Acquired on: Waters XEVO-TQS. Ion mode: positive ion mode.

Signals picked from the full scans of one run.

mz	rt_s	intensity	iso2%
162.393	571	4.0e6	-
127.958	572	4.4e6	-
144.728	572	4.2e6	-
129.878	572	4.0e6	-
128.022	573	4.3e6	-
143.768	573	4.1e6	-
128.214	573	4.0e6	-
283.107	578	4.2e6	-
127.830	580	4.4e6	-
116.117	582	4.9e6	-
127.766	582	4.2e6	-
140.503	583	4.2e6	-
140.375	584	4.0e6	-
218.782	587	4.4e6	-
149.656	589	4.0e6	-
199.068	590	4.1e6	-
119.318	592	4.2e6	-
122.326	595	4.6e6	-
150.040	597	4.8e6	-
